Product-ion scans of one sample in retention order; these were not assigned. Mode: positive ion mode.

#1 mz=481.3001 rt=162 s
| m/z | rel. int. |
|---|---|
| 138.067 | 2 |
| 341.175 | 1 |
| 343.191 | 11 |
| 344.194 | 2 |
| 345.206 | 9 |
| 346.210 | 2 |
| 372.243 | 11 |
| 373.248 | 1 |
| 479.283 | 6 |
| 481.300 | 100 |

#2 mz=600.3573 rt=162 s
| m/z | rel. int. |
|---|---|
| 128.081 | 100 |
| 129.085 | 7 |
| 156.079 | 99 |
| 157.082 | 10 |
| 164.086 | 25 |
| 283.189 | 25 |
| 319.194 | 5 |
| 446.296 | 20 |
| 565.242 | 7 |
| 598.303 | 7 |

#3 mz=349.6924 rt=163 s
| m/z | rel. int. |
|---|---|
| 99.015 | 53 |
| 100.018 | 3 |
| 100.083 | 4 |
| 128.081 | 100 |
| 129.085 | 8 |
| 156.079 | 43 |
| 157.082 | 3 |
| 164.086 | 46 |
| 165.089 | 5 |
| 283.190 | 6 |

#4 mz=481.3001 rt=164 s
| m/z | rel. int. |
|---|---|
| 138.067 | 1 |
| 341.174 | 1 |
| 343.191 | 18 |
| 344.193 | 4 |
| 345.204 | 2 |
| 346.207 | 1 |
| 372.244 | 4 |
| 479.284 | 5 |
| 481.300 | 100 |

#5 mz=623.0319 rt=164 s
| m/z | rel. int. |
|---|---|
| 331.944 | 11 |
| 393.964 | 18 |
| 413.971 | 13 |
| 415.967 | 12 |
| 455.982 | 16 |
| 475.990 | 20 |
| 477.986 | 34 |
| 540.004 | 90 |
| 558.015 | 28 |
| 623.031 | 100 |

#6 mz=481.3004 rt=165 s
| m/z | rel. int. |
|---|---|
| 341.175 | 1 |
| 343.191 | 19 |
| 344.193 | 4 |
| 345.205 | 2 |
| 372.244 | 6 |
| 373.248 | 1 |
| 479.285 | 3 |
| 481.300 | 100 |

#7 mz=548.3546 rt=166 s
| m/z | rel. int. |
|---|---|
| 306.194 | 8 |
| 348.208 | 4 |
| 400.279 | 3 |
| 428.273 | 40 |
| 429.276 | 11 |
| 460.300 | 19 |
| 461.303 | 5 |
| 516.327 | 34 |
| 517.330 | 11 |
| 548.354 | 100 |

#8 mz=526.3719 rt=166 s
| m/z | rel. int. |
|---|---|
| 161.074 | 37 |
| 178.103 | 100 |
| 179.087 | 26 |
| 196.115 | 31 |
| 210.132 | 18 |
| 266.161 | 42 |
| 374.261 | 17 |
| 444.305 | 34 |
| 476.333 | 38 |
| 494.344 | 21 |

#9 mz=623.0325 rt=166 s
| m/z | rel. int. |
|---|---|
| 393.963 | 18 |
| 413.970 | 12 |
| 415.968 | 12 |
| 455.983 | 15 |
| 475.990 | 18 |
| 477.986 | 30 |
| 540.004 | 82 |
| 541.007 | 10 |
| 558.015 | 28 |
| 623.032 | 100 |

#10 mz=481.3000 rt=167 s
| m/z | rel. int. |
|---|---|
| 105.041 | 1 |
| 138.066 | 1 |
| 327.160 | 1 |
| 341.174 | 1 |
| 343.190 | 19 |
| 344.193 | 4 |
| 345.204 | 2 |
| 372.244 | 6 |
| 479.284 | 5 |
| 481.300 | 100 |

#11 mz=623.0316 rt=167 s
| m/z | rel. int. |
|---|---|
| 331.944 | 10 |
| 393.964 | 17 |
| 413.971 | 12 |
| 415.966 | 13 |
| 455.983 | 16 |
| 475.989 | 17 |
| 477.986 | 33 |
| 540.004 | 85 |
| 558.015 | 27 |
| 623.032 | 100 |

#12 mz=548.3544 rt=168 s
| m/z | rel. int. |
|---|---|
| 306.193 | 6 |
| 321.208 | 7 |
| 428.272 | 29 |
| 429.273 | 9 |
| 460.300 | 16 |
| 461.303 | 6 |
| 516.327 | 22 |
| 517.329 | 10 |
| 546.338 | 12 |
| 548.353 | 100 |

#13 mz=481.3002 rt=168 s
| m/z | rel. int. |
|---|---|
| 150.068 | 1 |
| 184.077 | 1 |
| 327.158 | 1 |
| 341.177 | 1 |
| 343.191 | 20 |
| 344.193 | 5 |
| 345.202 | 1 |
| 372.244 | 3 |
| 479.283 | 3 |
| 481.300 | 100 |

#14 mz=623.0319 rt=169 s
| m/z | rel. int. |
|---|---|
| 393.964 | 16 |
| 413.971 | 11 |
| 415.967 | 10 |
| 455.983 | 15 |
| 475.989 | 16 |
| 477.985 | 31 |
| 540.004 | 82 |
| 541.005 | 9 |
| 558.015 | 27 |
| 623.032 | 100 |

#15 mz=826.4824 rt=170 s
| m/z | rel. int. |
|---|---|
| 142.062 | 44 |
| 199.126 | 26 |
| 270.194 | 33 |
| 359.134 | 29 |
| 383.283 | 100 |
| 384.286 | 24 |
| 444.190 | 74 |
| 445.194 | 19 |
| 557.278 | 37 |
| 826.480 | 21 |

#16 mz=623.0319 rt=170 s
| m/z | rel. int. |
|---|---|
| 393.963 | 15 |
| 413.970 | 10 |
| 415.968 | 9 |
| 455.983 | 14 |
| 475.990 | 16 |
| 477.986 | 28 |
| 540.004 | 79 |
| 541.006 | 8 |
| 558.014 | 24 |
| 623.031 | 100 |

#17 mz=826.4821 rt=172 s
| m/z | rel. int. |
|---|---|
| 142.062 | 43 |
| 199.126 | 29 |
| 270.193 | 33 |
| 359.134 | 31 |
| 383.283 | 100 |
| 384.286 | 24 |
| 444.191 | 68 |
| 445.193 | 19 |
| 557.278 | 39 |
| 826.480 | 23 |

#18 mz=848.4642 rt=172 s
| m/z | rel. int. |
|---|---|
| 252.146 | 4 |
| 420.302 | 2 |
| 427.181 | 3 |
| 448.184 | 3 |
| 449.188 | 2 |
| 579.260 | 5 |
| 580.268 | 2 |
| 694.325 | 12 |
| 695.334 | 5 |
| 848.464 | 100 |

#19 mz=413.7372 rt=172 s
| m/z | rel. int. |
|---|---|
| 86.066 | 15 |
| 116.042 | 18 |
| 121.039 | 12 |
| 164.085 | 19 |
| 169.034 | 17 |
| 182.044 | 39 |
| 360.228 | 29 |
| 396.206 | 100 |
| 397.209 | 21 |
| 398.204 | 40 |

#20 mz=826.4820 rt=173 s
| m/z | rel. int. |
|---|---|
| 116.044 | 21 |
| 142.062 | 42 |
| 199.126 | 64 |
| 270.194 | 41 |
| 359.134 | 41 |
| 383.283 | 100 |
| 384.287 | 23 |
| 444.190 | 70 |
| 557.278 | 48 |
| 826.480 | 24 |

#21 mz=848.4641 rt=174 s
| m/z | rel. int. |
|---|---|
| 252.145 | 1 |
| 427.179 | 3 |
| 448.185 | 2 |
| 449.187 | 2 |
| 579.262 | 4 |
| 580.260 | 2 |
| 694.326 | 13 |
| 695.330 | 6 |
| 696.330 | 2 |
| 848.464 | 100 |

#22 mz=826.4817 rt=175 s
| m/z | rel. int. |
|---|---|
| 142.062 | 26 |
| 199.126 | 100 |
| 270.193 | 33 |
| 359.134 | 37 |
| 383.283 | 68 |
| 430.174 | 22 |
| 444.190 | 46 |
| 468.339 | 22 |
| 557.278 | 47 |
| 826.481 | 26 |

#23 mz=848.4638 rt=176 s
| m/z | rel. int. |
|---|---|
| 427.180 | 3 |
| 429.178 | 1 |
| 469.298 | 1 |
| 470.170 | 1 |
| 579.261 | 4 |
| 580.264 | 1 |
| 694.326 | 14 |
| 695.330 | 6 |
| 696.329 | 2 |
| 848.463 | 100 |

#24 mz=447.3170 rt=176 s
| m/z | rel. int. |
|---|---|
| 136.051 | 65 |
| 137.054 | 6 |
| 153.079 | 15 |
| 168.081 | 100 |
| 169.084 | 11 |
| 185.108 | 52 |
| 186.112 | 7 |
| 309.206 | 38 |
| 310.210 | 8 |
| 323.222 | 7 |

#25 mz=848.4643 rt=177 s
| m/z | rel. int. |
|---|---|
| 427.182 | 2 |
| 469.302 | 1 |
| 470.170 | 1 |
| 579.260 | 3 |
| 580.265 | 1 |
| 597.272 | 1 |
| 694.327 | 17 |
| 695.329 | 7 |
| 696.329 | 2 |
| 848.464 | 100 |

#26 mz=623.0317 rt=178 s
| m/z | rel. int. |
|---|---|
| 393.965 | 17 |
| 413.973 | 12 |
| 415.967 | 9 |
| 455.984 | 15 |
| 475.991 | 17 |
| 477.986 | 30 |
| 540.005 | 80 |
| 558.015 | 25 |
| 607.255 | 15 |
| 623.032 | 100 |

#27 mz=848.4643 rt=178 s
| m/z | rel. int. |
|---|---|
| 374.260 | 1 |
| 427.180 | 2 |
| 469.299 | 1 |
| 470.166 | 1 |
| 579.260 | 3 |
| 580.264 | 1 |
| 694.326 | 17 |
| 695.330 | 6 |
| 696.331 | 2 |
| 848.464 | 100 |

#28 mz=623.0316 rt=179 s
| m/z | rel. int. |
|---|---|
| 393.964 | 17 |
| 413.971 | 12 |
| 415.966 | 12 |
| 455.983 | 14 |
| 475.990 | 16 |
| 477.986 | 31 |
| 540.004 | 81 |
| 558.015 | 27 |
| 607.256 | 16 |
| 623.032 | 100 |

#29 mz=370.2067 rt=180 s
| m/z | rel. int. |
|---|---|
| 93.040 | 29 |
| 98.031 | 81 |
| 107.057 | 75 |
| 109.073 | 28 |
| 116.044 | 88 |
| 121.075 | 100 |
| 135.092 | 40 |
| 161.110 | 18 |
| 163.127 | 17 |
| 370.207 | 43 |

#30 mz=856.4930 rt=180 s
| m/z | rel. int. |
|---|---|
| 156.079 | 16 |
| 183.130 | 19 |
| 211.127 | 43 |
| 243.156 | 15 |
| 270.193 | 25 |
| 397.299 | 100 |
| 398.303 | 24 |
| 442.174 | 29 |
| 460.185 | 17 |
| 569.277 | 22 |

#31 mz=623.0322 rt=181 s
| m/z | rel. int. |
|---|---|
| 393.964 | 18 |
| 413.971 | 11 |
| 415.966 | 9 |
| 455.982 | 14 |
| 475.990 | 18 |
| 477.986 | 31 |
| 540.005 | 87 |
| 558.015 | 27 |
| 607.255 | 21 |
| 623.031 | 100 |

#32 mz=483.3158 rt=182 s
| m/z | rel. int. |
|---|---|
| 283.250 | 3 |
| 343.190 | 10 |
| 344.193 | 2 |
| 345.206 | 2 |
| 347.222 | 11 |
| 348.226 | 3 |
| 372.243 | 5 |
| 408.225 | 1 |
| 481.300 | 5 |
| 483.316 | 100 |

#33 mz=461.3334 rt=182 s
| m/z | rel. int. |
|---|---|
| 136.051 | 51 |
| 153.080 | 14 |
| 168.081 | 100 |
| 169.084 | 11 |
| 185.109 | 64 |
| 321.207 | 24 |
| 325.238 | 33 |
| 390.189 | 17 |
| 392.186 | 19 |
| 459.325 | 56 |

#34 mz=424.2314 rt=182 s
| m/z | rel. int. |
|---|---|
| 120.075 | 17 |
| 320.248 | 27 |
| 334.265 | 8 |
| 356.227 | 100 |
| 357.230 | 23 |
| 358.224 | 28 |
| 370.243 | 36 |
| 372.241 | 10 |
| 392.204 | 13 |
| 394.201 | 9 |

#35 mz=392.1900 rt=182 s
| m/z | rel. int. |
|---|---|
| 105.041 | 4 |
| 120.016 | 4 |
| 225.028 | 9 |
| 226.028 | 6 |
| 227.024 | 4 |
| 320.247 | 6 |
| 356.226 | 23 |
| 357.230 | 6 |
| 358.224 | 6 |
| 392.190 | 100 |

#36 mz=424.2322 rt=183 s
| m/z | rel. int. |
|---|---|
| 120.075 | 16 |
| 320.249 | 16 |
| 356.227 | 100 |
| 357.230 | 23 |
| 358.224 | 27 |
| 370.243 | 33 |
| 371.246 | 8 |
| 372.240 | 9 |
| 392.204 | 12 |
| 394.202 | 8 |

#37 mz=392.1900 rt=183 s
| m/z | rel. int. |
|---|---|
| 105.042 | 8 |
| 138.028 | 4 |
| 225.028 | 11 |
| 226.027 | 7 |
| 320.248 | 19 |
| 321.252 | 4 |
| 356.226 | 82 |
| 357.231 | 18 |
| 358.225 | 23 |
| 392.190 | 100 |

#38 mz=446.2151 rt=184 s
| m/z | rel. int. |
|---|---|
| 136.051 | 4 |
| 168.081 | 9 |
| 185.109 | 5 |
| 374.259 | 73 |
| 375.263 | 16 |
| 394.191 | 3 |
| 410.237 | 100 |
| 411.240 | 21 |
| 412.235 | 28 |
| 413.237 | 3 |

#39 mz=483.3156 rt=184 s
| m/z | rel. int. |
|---|---|
| 105.040 | 1 |
| 283.250 | 5 |
| 343.190 | 9 |
| 344.194 | 2 |
| 345.207 | 1 |
| 347.222 | 12 |
| 348.226 | 3 |
| 372.243 | 1 |
| 481.297 | 4 |
| 483.315 | 100 |

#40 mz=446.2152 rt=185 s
| m/z | rel. int. |
|---|---|
| 374.259 | 68 |
| 375.262 | 15 |
| 394.190 | 2 |
| 410.237 | 100 |
| 411.240 | 23 |
| 412.235 | 29 |
| 413.239 | 3 |

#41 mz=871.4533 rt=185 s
| m/z | rel. int. |
|---|---|
| 374.259 | 11 |
| 375.263 | 3 |
| 410.237 | 100 |
| 411.241 | 24 |
| 412.236 | 32 |
| 413.239 | 6 |
| 446.215 | 21 |
| 447.219 | 5 |
| 448.213 | 13 |
| 449.216 | 3 |

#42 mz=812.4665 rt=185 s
| m/z | rel. int. |
|---|---|
| 116.043 | 31 |
| 256.176 | 12 |
| 270.193 | 48 |
| 331.139 | 20 |
| 359.134 | 51 |
| 410.237 | 50 |
| 444.190 | 100 |
| 445.193 | 29 |
| 543.262 | 31 |
| 812.464 | 15 |

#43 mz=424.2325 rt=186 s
| m/z | rel. int. |
|---|---|
| 120.075 | 17 |
| 320.248 | 16 |
| 356.227 | 100 |
| 357.230 | 22 |
| 358.225 | 27 |
| 370.243 | 34 |
| 371.247 | 8 |
| 372.241 | 9 |
| 388.254 | 6 |
| 392.204 | 10 |

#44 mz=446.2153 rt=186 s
| m/z | rel. int. |
|---|---|
| 168.081 | 3 |
| 374.259 | 68 |
| 375.263 | 14 |
| 394.191 | 3 |
| 410.237 | 100 |
| 411.241 | 22 |
| 412.235 | 32 |
| 413.239 | 3 |

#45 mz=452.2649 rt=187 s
| m/z | rel. int. |
|---|---|
| 102.062 | 83 |
| 120.076 | 44 |
| 374.258 | 21 |
| 375.262 | 18 |
| 380.308 | 20 |
| 384.261 | 24 |
| 412.234 | 32 |
| 416.286 | 100 |
| 417.290 | 19 |
| 418.285 | 32 |

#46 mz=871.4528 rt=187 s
| m/z | rel. int. |
|---|---|
| 374.259 | 10 |
| 375.262 | 2 |
| 410.237 | 100 |
| 411.240 | 24 |
| 412.235 | 32 |
| 413.238 | 6 |
| 446.215 | 21 |
| 447.219 | 5 |
| 448.212 | 12 |
| 449.216 | 3 |

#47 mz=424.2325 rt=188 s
| m/z | rel. int. |
|---|---|
| 120.075 | 16 |
| 320.249 | 14 |
| 356.227 | 100 |
| 357.230 | 24 |
| 358.225 | 28 |
| 370.243 | 33 |
| 371.247 | 9 |
| 372.241 | 9 |
| 392.205 | 10 |
| 394.202 | 7 |

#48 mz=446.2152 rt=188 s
| m/z | rel. int. |
|---|---|
| 374.259 | 65 |
| 375.262 | 13 |
| 394.189 | 2 |
| 410.237 | 100 |
| 411.240 | 22 |
| 412.235 | 31 |
| 413.237 | 3 |

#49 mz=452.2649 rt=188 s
| m/z | rel. int. |
|---|---|
| 102.062 | 75 |
| 120.075 | 38 |
| 374.260 | 21 |
| 375.262 | 18 |
| 384.260 | 25 |
| 412.234 | 38 |
| 413.238 | 25 |
| 416.286 | 100 |
| 417.289 | 26 |
| 418.285 | 32 |

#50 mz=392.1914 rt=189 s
| m/z | rel. int. |
|---|---|
| 105.041 | 8 |
| 149.000 | 6 |
| 164.086 | 4 |
| 320.247 | 16 |
| 321.251 | 4 |
| 356.227 | 100 |
| 357.229 | 19 |
| 358.225 | 27 |
| 359.228 | 4 |
| 392.192 | 39 |

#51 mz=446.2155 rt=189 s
| m/z | rel. int. |
|---|---|
| 374.259 | 65 |
| 375.262 | 13 |
| 394.190 | 3 |
| 410.237 | 100 |
| 411.240 | 21 |
| 412.235 | 31 |
| 413.239 | 3 |

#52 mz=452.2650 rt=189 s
| m/z | rel. int. |
|---|---|
| 102.062 | 69 |
| 120.075 | 40 |
| 374.260 | 17 |
| 375.262 | 20 |
| 384.259 | 27 |
| 412.234 | 27 |
| 413.237 | 19 |
| 416.286 | 100 |
| 417.291 | 22 |
| 418.285 | 34 |

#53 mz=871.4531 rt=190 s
| m/z | rel. int. |
|---|---|
| 374.259 | 8 |
| 410.237 | 100 |
| 411.240 | 21 |
| 412.235 | 27 |
| 413.237 | 5 |
| 446.215 | 17 |
| 447.220 | 4 |
| 448.213 | 10 |
| 449.215 | 3 |
| 516.328 | 4 |

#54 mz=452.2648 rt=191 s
| m/z | rel. int. |
|---|---|
| 88.045 | 12 |
| 102.062 | 75 |
| 120.075 | 48 |
| 384.258 | 34 |
| 385.253 | 11 |
| 386.255 | 11 |
| 412.235 | 12 |
| 416.286 | 100 |
| 417.291 | 20 |
| 418.284 | 36 |

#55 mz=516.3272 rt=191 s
| m/z | rel. int. |
|---|---|
| 153.032 | 2 |
| 370.262 | 2 |
| 388.240 | 12 |
| 389.244 | 2 |
| 396.241 | 1 |
| 414.252 | 2 |
| 428.270 | 2 |
| 446.282 | 3 |
| 482.294 | 1 |
| 516.327 | 100 |

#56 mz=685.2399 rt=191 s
| m/z | rel. int. |
|---|---|
| 559.323 | 84 |
| 560.328 | 29 |
| 603.313 | 74 |
| 621.240 | 100 |
| 622.243 | 29 |
| 623.239 | 87 |
| 624.243 | 32 |
| 639.251 | 49 |
| 641.250 | 35 |
| 683.433 | 55 |

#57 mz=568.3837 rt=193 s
| m/z | rel. int. |
|---|---|
| 161.074 | 30 |
| 178.103 | 100 |
| 179.088 | 11 |
| 179.105 | 13 |
| 266.162 | 50 |
| 356.250 | 18 |
| 444.306 | 47 |
| 445.309 | 15 |
| 476.333 | 52 |
| 477.337 | 18 |

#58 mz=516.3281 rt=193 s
| m/z | rel. int. |
|---|---|
| 276.181 | 3 |
| 370.267 | 3 |
| 388.239 | 79 |
| 389.244 | 16 |
| 390.243 | 3 |
| 428.271 | 4 |
| 446.284 | 2 |
| 516.328 | 100 |

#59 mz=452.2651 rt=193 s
| m/z | rel. int. |
|---|---|
| 102.063 | 72 |
| 105.042 | 13 |
| 120.075 | 45 |
| 384.260 | 34 |
| 386.258 | 14 |
| 398.275 | 14 |
| 416.286 | 100 |
| 417.290 | 22 |
| 418.287 | 45 |
| 432.168 | 12 |

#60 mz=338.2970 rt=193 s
| m/z | rel. int. |
|---|---|
| 81.038 | 17 |
| 88.081 | 42 |
| 93.039 | 14 |
| 95.055 | 20 |
| 109.073 | 21 |
| 133.040 | 28 |
| 156.117 | 21 |
| 252.218 | 15 |
| 278.271 | 100 |
| 279.274 | 19 |

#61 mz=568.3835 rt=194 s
| m/z | rel. int. |
|---|---|
| 161.074 | 33 |
| 178.103 | 100 |
| 179.088 | 11 |
| 179.104 | 13 |
| 266.162 | 48 |
| 356.250 | 18 |
| 444.306 | 42 |
| 445.309 | 14 |
| 476.333 | 48 |
| 477.337 | 16 |

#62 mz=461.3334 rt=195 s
| m/z | rel. int. |
|---|---|
| 136.051 | 50 |
| 137.055 | 5 |
| 153.080 | 14 |
| 168.081 | 100 |
| 169.084 | 11 |
| 185.109 | 65 |
| 186.112 | 8 |
| 291.195 | 3 |
| 323.223 | 58 |
| 324.226 | 12 |

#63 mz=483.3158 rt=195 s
| m/z | rel. int. |
|---|---|
| 343.191 | 1 |
| 345.207 | 19 |
| 346.209 | 4 |
| 347.210 | 1 |
| 481.301 | 2 |
| 483.316 | 100 |

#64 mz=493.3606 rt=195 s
| m/z | rel. int. |
|---|---|
| 100.083 | 8 |
| 113.032 | 100 |
| 147.057 | 7 |
| 164.085 | 15 |
| 236.186 | 13 |
| 254.198 | 33 |
| 316.216 | 13 |
| 334.228 | 12 |
| 381.304 | 34 |
| 382.308 | 9 |

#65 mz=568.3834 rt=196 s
| m/z | rel. int. |
|---|---|
| 161.074 | 33 |
| 178.103 | 100 |
| 179.088 | 12 |
| 179.104 | 13 |
| 266.162 | 48 |
| 356.250 | 16 |
| 444.306 | 38 |
| 445.309 | 12 |
| 476.333 | 42 |
| 477.336 | 14 |

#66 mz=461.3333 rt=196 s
| m/z | rel. int. |
|---|---|
| 136.051 | 51 |
| 137.055 | 5 |
| 153.079 | 14 |
| 168.081 | 100 |
| 169.084 | 11 |
| 185.109 | 64 |
| 186.112 | 8 |
| 291.196 | 3 |
| 323.223 | 55 |
| 324.226 | 12 |

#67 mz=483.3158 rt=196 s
| m/z | rel. int. |
|---|---|
| 343.190 | 1 |
| 345.206 | 21 |
| 346.209 | 4 |
| 347.211 | 1 |
| 481.300 | 3 |
| 483.316 | 100 |

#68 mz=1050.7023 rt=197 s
| m/z | rel. int. |
|---|---|
| 481.300 | 4 |
| 483.316 | 94 |
| 484.319 | 27 |
| 485.322 | 5 |
| 590.365 | 100 |
| 591.369 | 33 |
| 592.372 | 7 |

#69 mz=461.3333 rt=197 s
| m/z | rel. int. |
|---|---|
| 136.051 | 52 |
| 137.055 | 5 |
| 153.080 | 14 |
| 168.081 | 100 |
| 169.084 | 10 |
| 185.109 | 60 |
| 186.112 | 7 |
| 291.195 | 2 |
| 323.223 | 45 |
| 324.226 | 10 |

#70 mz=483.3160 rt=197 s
| m/z | rel. int. |
|---|---|
| 319.100 | 1 |
| 343.191 | 1 |
| 344.194 | 1 |
| 345.206 | 21 |
| 346.209 | 4 |
| 347.213 | 1 |
| 375.165 | 1 |
| 408.223 | 1 |
| 481.300 | 4 |
| 483.316 | 100 |

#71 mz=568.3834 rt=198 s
| m/z | rel. int. |
|---|---|
| 161.074 | 32 |
| 178.102 | 100 |
| 179.088 | 11 |
| 179.105 | 12 |
| 266.162 | 48 |
| 356.250 | 18 |
| 444.306 | 45 |
| 445.309 | 14 |
| 476.333 | 48 |
| 477.336 | 17 |

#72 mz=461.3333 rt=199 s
| m/z | rel. int. |
|---|---|
| 136.051 | 55 |
| 153.080 | 14 |
| 168.081 | 100 |
| 169.084 | 10 |
| 185.109 | 62 |
| 186.112 | 7 |
| 323.223 | 49 |
| 324.226 | 11 |
| 390.190 | 9 |
| 392.187 | 12 |

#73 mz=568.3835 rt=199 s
| m/z | rel. int. |
|---|---|
| 161.074 | 34 |
| 178.103 | 100 |
| 179.087 | 11 |
| 179.105 | 14 |
| 266.162 | 48 |
| 356.250 | 18 |
| 444.306 | 44 |
| 445.309 | 14 |
| 476.333 | 48 |
| 477.336 | 15 |

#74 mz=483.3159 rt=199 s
| m/z | rel. int. |
|---|---|
| 319.100 | 2 |
| 345.206 | 19 |
| 346.209 | 4 |
| 375.165 | 3 |
| 408.221 | 6 |
| 409.224 | 2 |
| 410.220 | 3 |
| 446.198 | 2 |
| 481.299 | 3 |
| 483.316 | 100 |

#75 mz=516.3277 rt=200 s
| m/z | rel. int. |
|---|---|
| 292.177 | 4 |
| 306.194 | 33 |
| 307.197 | 6 |
| 388.239 | 41 |
| 389.242 | 10 |
| 396.244 | 23 |
| 397.249 | 6 |
| 428.272 | 100 |
| 429.276 | 27 |
| 516.327 | 83 |

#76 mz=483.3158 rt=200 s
| m/z | rel. int. |
|---|---|
| 345.206 | 20 |
| 346.209 | 4 |
| 375.165 | 2 |
| 408.221 | 20 |
| 409.225 | 6 |
| 410.219 | 9 |
| 444.199 | 4 |
| 446.196 | 5 |
| 481.300 | 3 |
| 483.315 | 100 |

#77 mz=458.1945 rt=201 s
| m/z | rel. int. |
|---|---|
| 120.075 | 24 |
| 136.051 | 32 |
| 168.081 | 60 |
| 185.109 | 36 |
| 323.223 | 27 |
| 354.211 | 45 |
| 390.189 | 100 |
| 391.193 | 23 |
| 392.187 | 55 |
| 404.206 | 34 |

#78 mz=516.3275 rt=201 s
| m/z | rel. int. |
|---|---|
| 292.177 | 5 |
| 306.193 | 34 |
| 307.196 | 6 |
| 388.238 | 11 |
| 396.244 | 25 |
| 397.248 | 8 |
| 428.272 | 100 |
| 429.275 | 27 |
| 430.277 | 5 |
| 516.327 | 83 |

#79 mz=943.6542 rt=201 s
| m/z | rel. int. |
|---|---|
| 408.221 | 3 |
| 444.200 | 7 |
| 445.203 | 3 |
| 446.197 | 10 |
| 447.201 | 3 |
| 481.300 | 5 |
| 482.174 | 4 |
| 483.316 | 100 |
| 484.319 | 30 |
| 485.322 | 5 |

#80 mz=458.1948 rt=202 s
| m/z | rel. int. |
|---|---|
| 120.075 | 26 |
| 168.081 | 16 |
| 354.212 | 47 |
| 390.190 | 100 |
| 391.193 | 23 |
| 392.187 | 56 |
| 404.206 | 34 |
| 406.203 | 19 |
| 426.167 | 16 |
| 428.165 | 17 |

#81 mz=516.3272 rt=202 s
| m/z | rel. int. |
|---|---|
| 292.177 | 5 |
| 306.193 | 32 |
| 307.198 | 5 |
| 396.244 | 21 |
| 397.247 | 5 |
| 398.227 | 3 |
| 428.272 | 100 |
| 429.275 | 27 |
| 430.278 | 3 |
| 516.327 | 89 |

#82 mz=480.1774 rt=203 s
| m/z | rel. int. |
|---|---|
| 178.102 | 6 |
| 179.106 | 5 |
| 372.243 | 7 |
| 408.221 | 100 |
| 409.224 | 17 |
| 410.220 | 26 |
| 411.219 | 3 |
| 444.200 | 26 |
| 445.203 | 9 |
| 446.198 | 17 |

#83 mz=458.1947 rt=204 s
| m/z | rel. int. |
|---|---|
| 120.075 | 25 |
| 354.211 | 45 |
| 368.228 | 14 |
| 390.189 | 100 |
| 391.193 | 23 |
| 392.187 | 54 |
| 404.206 | 34 |
| 406.203 | 19 |
| 426.167 | 17 |
| 428.165 | 16 |

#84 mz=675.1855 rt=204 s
| m/z | rel. int. |
|---|---|
| 86.065 | 8 |
| 184.024 | 19 |
| 195.040 | 100 |
| 196.043 | 12 |
| 198.040 | 65 |
| 215.068 | 60 |
| 223.037 | 62 |
| 437.125 | 16 |
| 453.132 | 9 |
| 675.186 | 8 |

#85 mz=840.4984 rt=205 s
| m/z | rel. int. |
|---|---|
| 156.080 | 43 |
| 213.143 | 25 |
| 270.194 | 31 |
| 359.134 | 26 |
| 397.300 | 100 |
| 398.303 | 26 |
| 444.191 | 69 |
| 445.194 | 19 |
| 571.294 | 42 |
| 840.498 | 29 |

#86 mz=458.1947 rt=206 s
| m/z | rel. int. |
|---|---|
| 120.076 | 27 |
| 168.081 | 27 |
| 185.109 | 16 |
| 354.212 | 48 |
| 390.190 | 100 |
| 391.193 | 23 |
| 392.187 | 56 |
| 404.206 | 35 |
| 406.203 | 20 |
| 426.167 | 16 |

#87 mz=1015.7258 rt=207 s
| m/z | rel. int. |
|---|---|
| 178.103 | 6 |
| 266.162 | 8 |
| 356.251 | 5 |
| 444.306 | 28 |
| 445.309 | 9 |
| 476.334 | 100 |
| 477.337 | 30 |
| 478.340 | 5 |
| 508.361 | 44 |
| 509.364 | 14 |

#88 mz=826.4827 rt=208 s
| m/z | rel. int. |
|---|---|
| 116.044 | 22 |
| 270.194 | 47 |
| 271.197 | 8 |
| 331.138 | 11 |
| 359.134 | 38 |
| 360.137 | 9 |
| 444.191 | 100 |
| 445.194 | 28 |
| 557.278 | 18 |
| 826.482 | 12 |

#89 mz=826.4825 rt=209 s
| m/z | rel. int. |
|---|---|
| 116.044 | 23 |
| 270.194 | 46 |
| 271.197 | 8 |
| 331.138 | 12 |
| 359.135 | 40 |
| 360.138 | 9 |
| 444.191 | 100 |
| 445.194 | 28 |
| 557.278 | 17 |
| 826.483 | 12 |

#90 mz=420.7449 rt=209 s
| m/z | rel. int. |
|---|---|
| 100.083 | 100 |
| 116.044 | 33 |
| 121.038 | 20 |
| 137.108 | 20 |
| 182.044 | 44 |
| 243.156 | 19 |
| 270.193 | 18 |
| 331.139 | 37 |
| 359.134 | 22 |
| 397.300 | 25 |

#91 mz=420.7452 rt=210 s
| m/z | rel. int. |
|---|---|
| 100.083 | 100 |
| 102.062 | 20 |
| 116.043 | 33 |
| 121.038 | 20 |
| 137.108 | 20 |
| 182.044 | 44 |
| 270.193 | 20 |
| 331.138 | 35 |
| 359.134 | 23 |
| 397.300 | 22 |

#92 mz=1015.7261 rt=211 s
| m/z | rel. int. |
|---|---|
| 178.102 | 7 |
| 266.162 | 8 |
| 444.306 | 29 |
| 445.311 | 8 |
| 476.334 | 100 |
| 477.336 | 33 |
| 508.361 | 40 |
| 509.365 | 15 |
| 530.344 | 41 |
| 531.348 | 14 |

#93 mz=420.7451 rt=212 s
| m/z | rel. int. |
|---|---|
| 100.083 | 100 |
| 102.062 | 52 |
| 116.044 | 32 |
| 120.075 | 26 |
| 182.044 | 46 |
| 331.139 | 35 |
| 382.325 | 79 |
| 383.327 | 23 |
| 391.199 | 26 |
| 397.299 | 24 |

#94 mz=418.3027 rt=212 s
| m/z | rel. int. |
|---|---|
| 100.083 | 100 |
| 102.062 | 53 |
| 116.044 | 37 |
| 120.076 | 35 |
| 121.038 | 26 |
| 182.044 | 56 |
| 313.149 | 34 |
| 331.138 | 36 |
| 382.324 | 81 |
| 391.198 | 30 |

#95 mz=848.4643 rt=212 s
| m/z | rel. int. |
|---|---|
| 156.079 | 1 |
| 530.343 | 1 |
| 531.344 | 1 |
| 551.266 | 1 |
| 597.273 | 1 |
| 694.326 | 18 |
| 695.330 | 7 |
| 696.328 | 2 |
| 848.464 | 100 |

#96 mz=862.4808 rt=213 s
| m/z | rel. int. |
|---|---|
| 412.161 | 1 |
| 444.190 | 1 |
| 530.345 | 1 |
| 593.279 | 7 |
| 594.282 | 2 |
| 595.280 | 1 |
| 708.341 | 7 |
| 709.343 | 3 |
| 710.343 | 1 |
| 862.480 | 100 |

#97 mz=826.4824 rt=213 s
| m/z | rel. int. |
|---|---|
| 116.044 | 26 |
| 270.193 | 47 |
| 271.197 | 8 |
| 331.138 | 14 |
| 359.134 | 44 |
| 360.137 | 10 |
| 444.191 | 100 |
| 445.194 | 27 |
| 557.278 | 16 |
| 826.482 | 10 |

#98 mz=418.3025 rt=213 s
| m/z | rel. int. |
|---|---|
| 100.083 | 24 |
| 102.062 | 65 |
| 105.041 | 14 |
| 120.075 | 42 |
| 182.044 | 13 |
| 313.148 | 26 |
| 350.297 | 37 |
| 382.324 | 100 |
| 383.327 | 23 |
| 391.199 | 19 |

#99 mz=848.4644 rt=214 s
| m/z | rel. int. |
|---|---|
| 551.265 | 1 |
| 597.272 | 2 |
| 694.328 | 20 |
| 695.330 | 8 |
| 696.329 | 2 |
| 697.334 | 1 |
| 848.464 | 100 |

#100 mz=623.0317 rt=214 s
| m/z | rel. int. |
|---|---|
| 331.945 | 10 |
| 393.965 | 17 |
| 413.971 | 10 |
| 415.967 | 11 |
| 455.983 | 13 |
| 475.990 | 17 |
| 477.986 | 29 |
| 540.004 | 80 |
| 558.017 | 26 |
| 623.032 | 100 |

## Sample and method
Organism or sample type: Moorena bouillonii
Mass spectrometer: impact HD
Sample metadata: latitude and longitude as deposited: 13.44 N, 144.64 E; extract: dichloromethane-methanol (2:1); setting: Guam; material: cyanobacterial biomass; shrimp association: shrimp
Study: Moorena bouillonii extracts
Keywords: Cyanobacterium, Moorena bouillonii
